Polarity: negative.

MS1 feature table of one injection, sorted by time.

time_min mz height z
8.39 160.840 2.5e1 -
8.39 207.835 1.3e1 -
8.39 162.983 1.0e1 -
8.39 178.971 1.0e1 -
8.39 164.827 5.3e0 -
8.39 180.892 4.1e0 -
8.39 112.986 3.0e0 -
8.40 197.810 3.5e1 -
8.40 172.828 2.4e1 -
8.40 188.832 4.1e0 -
8.41 146.938 1.6e1 -
8.42 168.839 1.6e1 -
8.43 188.905 4.1e0 -
8.43 162.930 3.0e0 -
8.44 163.862 1.3e1 -
8.44 178.831 7.1e0 -
8.44 373.946 7.1e0 -
8.44 223.018 6.0e0 -
8.45 159.870 1.7e1 -
8.45 129.869 7.1e0 -
8.46 122.893 7.8e0 -
8.46 156.891 5.3e0 -
8.46 165.858 3.4e0 -
8.47 201.799 4.1e0 -
8.47 161.922 3.0e0 -
8.48 197.805 3.4e1 -
8.48 174.872 9.0e0 -
8.49 141.869 1.3e1 -
8.50 168.840 2.0e1 -
8.50 206.973 1.1e1 -
8.50 104.928 6.1e0 -
8.50 249.155 5.1e0 -
8.50 177.860 4.1e0 -
8.51 136.867 5.1e0 -
8.51 103.918 1.6e1 -
8.51 218.866 1.0e1 -
8.51 182.861 3.0e0 -
8.52 103.921 1.6e1 -
8.52 128.928 5.1e0 -
8.53 102.948 2.4e1 -
8.53 118.989 9.1e0 -
8.53 187.976 5.1e0 -
8.55 162.838 3.4e1 -
8.55 127.874 3.2e1 -
8.55 173.868 1.6e1 -
8.55 169.891 7.1e0 -
8.55 123.892 5.1e0 -
8.55 137.896 4.1e0 -
8.56 100.931 1.7e1 -
8.57 136.873 7.1e0 -
8.57 125.930 6.4e0 -
8.57 217.857 5.1e0 -
8.57 193.812 3.0e0 -
8.59 103.920 1.2e1 -
8.59 134.984 9.5e0 -
8.59 648.123 3.0e0 -
8.60 206.973 1.5e1 -
8.62 146.937 1.3e1 -
8.62 153.877 6.7e0 -
8.62 218.861 6.1e0 -
8.62 125.873 4.4e1 -
8.62 183.015 1.7e1 -
8.62 123.901 1.0e1 -
8.62 272.782 6.1e0 -
8.63 378.778 5.1e0 -
8.64 178.976 7.7e0 -
8.64 318.979 5.1e0 -
8.65 199.811 1.9e1 -
8.65 134.893 1.4e1 -
8.65 162.980 9.1e0 -
8.66 102.948 2.9e1 -
8.66 142.938 4.1e0 -
8.66 138.873 4.1e0 -
8.67 141.869 9.8e0 -
8.67 199.865 3.8e0 -
8.68 197.809 3.7e1 -
8.68 165.911 4.1e0 -
8.68 326.747 4.1e0 -
8.69 182.894 3.0e0 -
8.70 205.838 1.1e1 -
8.71 137.007 4.8e1 -
8.71 161.870 1.5e1 -
8.71 183.010 1.4e1 -
8.71 146.939 1.2e1 -
8.71 118.993 1.0e1 -
8.71 129.866 6.1e0 -
8.71 152.891 4.6e0 -
8.71 828.460 3.0e0 -
8.73 172.831 3.5e1 -
8.73 134.989 8.1e0 -
8.73 262.849 7.1e0 -
8.73 153.873 7.1e0 -
8.73 492.116 4.1e0 -
8.73 186.854 5.1e0 -
8.73 132.896 3.0e0 -
8.74 160.840 3.6e1 -
8.74 127.867 1.8e1 -
8.74 174.826 1.7e1 -
8.74 162.984 1.0e1 -
8.74 125.926 9.1e0 -
